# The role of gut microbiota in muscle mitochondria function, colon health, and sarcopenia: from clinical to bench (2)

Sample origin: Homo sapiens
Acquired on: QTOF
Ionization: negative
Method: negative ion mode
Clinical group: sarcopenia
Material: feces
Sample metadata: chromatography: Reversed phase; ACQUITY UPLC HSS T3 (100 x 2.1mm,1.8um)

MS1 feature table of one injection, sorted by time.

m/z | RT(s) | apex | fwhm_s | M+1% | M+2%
189.030 | 145 | 6.1e2 | 3 | - | -
273.978 | 145 | 5.9e2 | 3 | - | -
567.203 | 145 | 4.3e2 | 2 | - | -
352.036 | 145 | 4.3e2 | 2 | - | -
295.907 | 145 | 4.0e2 | 3 | - | -
315.947 | 145 | 3.2e2 | 2 | - | -
282.955 | 146 | 4.2e2 | 3 | - | -
193.816 | 146 | 2.7e2 | 2 | - | -
200.030 | 146 | 1.3e3 | 3 | - | -
187.061 | 146 | 7.5e2 | 3 | - | -
551.208 | 146 | 4.1e2 | 4 | - | -
225.076 | 147 | 4.5e2 | 2 | - | -
189.076 | 147 | 2.8e2 | 2 | - | -
255.044 | 147 | 6.4e2 | 3 | - | -
269.066 | 148 | 4.8e2 | 2 | - | -
223.841 | 148 | 5.1e2 | 5 | - | -
243.897 | 149 | 4.6e2 | 25 | - | -
99.045 | 149 | 6.5e2 | 3 | - | -
192.031 | 149 | 5.5e2 | 11 | - | -
197.903 | 149 | 4.4e2 | 3 | - | -
291.988 | 149 | 4.4e2 | 15 | - | -
158.847 | 150 | 3.8e2 | 10 | - | -
179.057 | 150 | 5.6e2 | 2 | - | -
165.913 | 150 | 5.5e2 | 75 | - | -
214.880 | 150 | 3.6e2 | 15 | - | -
184.884 | 150 | 3.4e2 | 3 | - | -
365.135 | 150 | 3.3e2 | 2 | - | -
222.077 | 151 | 7.9e2 | 3 | - | -
260.114 | 151 | 4.1e2 | 3 | - | -
258.052 | 151 | 7.1e2 | 3 | - | -
203.092 | 151 | 4.5e2 | 2 | - | -
94.031 | 151 | 4.2e2 | 5 | - | -
172.098 | 152 | 7.6e2 | 3 | - | -
217.851 | 152 | 3.3e2 | 7 | - | -
267.937 | 152 | 2.9e2 | 5 | - | -
188.035 | 153 | 1.1e3 | 4 | - | -
181.073 | 153 | 4.1e2 | 2 | - | -
190.054 | 153 | 3.8e2 | 2 | - | -
211.060 | 153 | 3.0e2 | 4 | - | -
184.879 | 153 | 2.7e2 | 3 | - | -
453.198 | 154 | 6.2e2 | 5 | - | -
130.944 | 154 | 3.2e2 | 4 | - | -
124.891 | 154 | 3.3e2 | 12 | - | -
217.071 | 155 | 1.0e3 | 3 | - | -
174.020 | 155 | 6.7e2 | 11 | - | -
324.022 | 155 | 1.1e3 | 3 | - | -
157.051 | 155 | 3.1e2 | 2 | - | -
311.071 | 156 | 6.0e2 | 2 | - | -
195.069 | 156 | 5.6e2 | 3 | - | -
294.045 | 157 | 9.2e2 | 3 | - | -
137.024 | 157 | 7.4e2 | 3 | - | -
225.063 | 157 | 6.8e2 | 4 | - | -
181.072 | 157 | 5.6e2 | 3 | - | -
371.906 | 157 | 5.4e2 | 2 | - | -
369.909 | 157 | 4.8e2 | 2 | - | -
158.847 | 157 | 3.4e2 | 7 | - | -
269.150 | 158 | 5.7e2 | 11 | - | -
243.171 | 158 | 4.1e2 | 2 | - | -
97.960 | 158 | 3.9e2 | 22 | - | -
193.816 | 158 | 3.0e2 | 12 | - | -
284.114 | 158 | 5.3e2 | 2 | - | -
379.137 | 159 | 3.0e2 | 2 | - | -
245.895 | 159 | 2.7e2 | 4 | - | -
311.125 | 159 | 1.0e3 | 3 | - | -
207.088 | 159 | 5.2e2 | 3 | - | -
267.091 | 160 | 1.0e3 | 3 | - | -
235.101 | 160 | 3.8e2 | 5 | - | -
160.040 | 160 | 5.4e2 | 3 | - | -
145.862 | 160 | 4.2e2 | 32 | - | -
591.297 | 160 | 4.1e2 | 3 | - | -
167.071 | 161 | 5.0e2 | 2 | - | -
317.928 | 162 | 1.2e3 | 2 | - | -
233.103 | 162 | 4.2e2 | 4 | - | -
227.103 | 162 | 3.3e2 | 2 | - | -
363.144 | 162 | 8.5e2 | 4 | - | -
319.924 | 162 | 8.2e2 | 2 | - | -
169.077 | 163 | 7.8e2 | 4 | - | -
983.990 | 163 | 2.5e2 | 7 | - | -
145.051 | 163 | 9.3e2 | 3 | - | -
413.087 | 163 | 3.3e2 | 4 | - | -
291.988 | 164 | 3.6e2 | 10 | - | -
217.851 | 164 | 3.3e2 | 4 | - | -
213.076 | 164 | 5.1e2 | 2 | - | -
178.054 | 164 | 4.0e2 | 2 | - | -
311.070 | 165 | 9.1e2 | 3 | - | -
223.844 | 165 | 6.0e2 | 29 | - | -
365.135 | 165 | 4.2e2 | 5 | - | -
254.949 | 165 | 2.6e2 | 5 | - | -
259.129 | 165 | 7.4e2 | 2 | - | -
203.092 | 165 | 5.3e2 | 15 | - | -
220.061 | 165 | 4.1e2 | 4 | - | -
276.098 | 165 | 3.6e2 | 2 | - | -
255.936 | 165 | 3.6e2 | 6 | - | -
184.885 | 165 | 3.5e2 | 20 | - | -
409.149 | 166 | 5.6e2 | 3 | - | -
305.069 | 166 | 3.3e2 | 2 | - | -
259.154 | 166 | 7.4e2 | 3 | - | -
187.861 | 166 | 7.1e2 | 118 | - | -
198.907 | 166 | 3.8e2 | 12 | - | -
124.891 | 167 | 2.8e2 | 4 | - | -
201.113 | 167 | 9.4e2 | 3 | - | -
210.900 | 168 | 2.7e2 | 6 | - | -
303.145 | 168 | 8.2e2 | 2 | - | -
230.103 | 168 | 6.8e2 | 3 | - | -
243.172 | 168 | 5.8e2 | 8 | - | -
276.054 | 169 | 7.6e2 | 4 | - | -
309.145 | 169 | 4.8e2 | 4 | - | -
343.198 | 169 | 4.0e2 | 3 | - | -
121.029 | 170 | 9.3e2 | 6 | - | -
101.061 | 170 | 8.4e2 | 3 | - | -
165.020 | 170 | 8.3e2 | 5 | - | -
160.040 | 170 | 7.8e2 | 3 | - | -
135.046 | 170 | 7.4e2 | 3 | - | -
207.041 | 170 | 4.4e2 | 3 | - | -
316.187 | 170 | 3.6e2 | 3 | - | -
119.948 | 170 | 2.9e2 | 8 | - | -
136.077 | 170 | 9.4e2 | 2 | - | -
224.056 | 170 | 7.1e2 | 4 | - | -
239.104 | 170 | 6.8e2 | 2 | - | -
170.884 | 170 | 5.8e2 | 77 | - | -
393.893 | 171 | 3.3e2 | 5 | - | -
342.886 | 171 | 4.3e2 | 2 | - | -
243.123 | 171 | 3.5e2 | 2 | - | -
245.093 | 172 | 5.3e2 | 4 | - | -
187.098 | 172 | 4.6e2 | 55 | - | -
245.894 | 172 | 4.1e2 | 11 | - | -
214.107 | 172 | 3.2e2 | 2 | - | -
358.198 | 172 | 7.6e2 | 5 | - | -
251.095 | 172 | 5.3e2 | 3 | - | -
571.184 | 172 | 4.2e2 | 2 | - | -
181.838 | 172 | 3.5e2 | 7 | - | -
286.177 | 173 | 4.2e2 | 3 | - | -
97.960 | 173 | 3.2e2 | 7 | - | -
185.082 | 173 | 3.0e2 | 5 | - | -
243.899 | 174 | 4.3e2 | 2 | - | -
198.907 | 174 | 3.9e2 | 4 | - | -
203.886 | 174 | 3.5e2 | 28 | - | -
215.083 | 176 | 1.2e3 | 3 | - | -
381.155 | 176 | 6.5e2 | 3 | - | -
243.897 | 176 | 4.2e2 | 7 | - | -
385.143 | 177 | 6.6e2 | 5 | - | -
263.056 | 177 | 5.8e2 | 3 | - | -
455.096 | 177 | 4.2e2 | 8 | - | -
188.035 | 177 | 7.4e2 | 3 | - | -
370.881 | 177 | 7.2e2 | 2 | - | -
269.041 | 177 | 4.9e2 | 2 | - | -
119.037 | 177 | 3.1e2 | 4 | - | -
251.030 | 178 | 1.2e3 | 3 | - | -
147.033 | 178 | 9.3e2 | 3 | - | -
411.082 | 178 | 7.6e2 | 2 | - | -
134.062 | 178 | 6.1e2 | 2 | - | -
363.940 | 178 | 3.0e2 | 6 | - | -
132.046 | 178 | 2.5e2 | 2 | - | -
137.025 | 178 | 5.2e2 | 11 | - | -
119.018 | 179 | 1.0e3 | 3 | - | -
181.014 | 179 | 5.7e2 | 9 | - | -
201.077 | 179 | 5.1e2 | 3 | - | -
279.859 | 179 | 4.8e2 | 3 | - | -
201.024 | 179 | 3.1e2 | 5 | - | -
93.035 | 179 | 2.7e2 | 4 | - | -
251.095 | 179 | 6.4e2 | 4 | - | -
281.855 | 179 | 4.1e2 | 3 | - | -
193.815 | 180 | 3.8e2 | 15 | - | -
198.907 | 180 | 2.7e2 | 3 | - | -
361.093 | 181 | 4.0e2 | 4 | - | -
241.108 | 181 | 2.4e2 | 5 | - | -
385.954 | 182 | 5.7e2 | 3 | - | -
341.070 | 182 | 4.2e2 | 2 | - | -
233.085 | 182 | 3.4e2 | 2 | - | -
268.060 | 182 | 1.2e3 | 3 | - | -
347.917 | 182 | 9.8e2 | 3 | - | -
303.031 | 182 | 8.7e2 | 3 | - | -
285.134 | 182 | 8.3e2 | 3 | - | -
261.089 | 182 | 6.5e2 | 3 | - | -
241.041 | 182 | 6.4e2 | 4 | - | -
82.072 | 182 | 6.0e2 | 2 | - | -
387.951 | 182 | 5.9e2 | 2 | - | -
265.084 | 182 | 5.8e2 | 3 | - | -
244.029 | 182 | 5.4e2 | 5 | - | -
203.093 | 182 | 5.2e2 | 2 | - | -
325.957 | 182 | 4.8e2 | 2 | - | -
349.977 | 182 | 4.0e2 | 2 | - | -
403.934 | 182 | 3.5e2 | 2 | - | -
303.145 | 183 | 4.5e2 | 3 | - | -
145.862 | 183 | 3.7e2 | 5 | - | -
215.093 | 183 | 3.3e2 | 3 | - | -
261.134 | 184 | 5.8e2 | 2 | - | -
259.118 | 184 | 3.4e2 | 4 | - | -
243.124 | 184 | 9.5e2 | 3 | - | -
185.109 | 185 | 4.4e2 | 3 | - | -
116.050 | 185 | 4.2e2 | 3 | - | -
97.066 | 185 | 7.1e2 | 3 | - | -
273.124 | 185 | 4.5e2 | 2 | - | -
119.947 | 185 | 3.5e2 | 18 | - | -
419.133 | 185 | 3.2e2 | 2 | - | -
217.851 | 185 | 3.1e2 | 4 | - | -
321.906 | 185 | 2.7e2 | 2 | - | -
345.098 | 186 | 3.6e2 | 3 | - | -
393.892 | 186 | 3.3e2 | 6 | - | -
419.168 | 187 | 8.8e2 | 3 | - | -
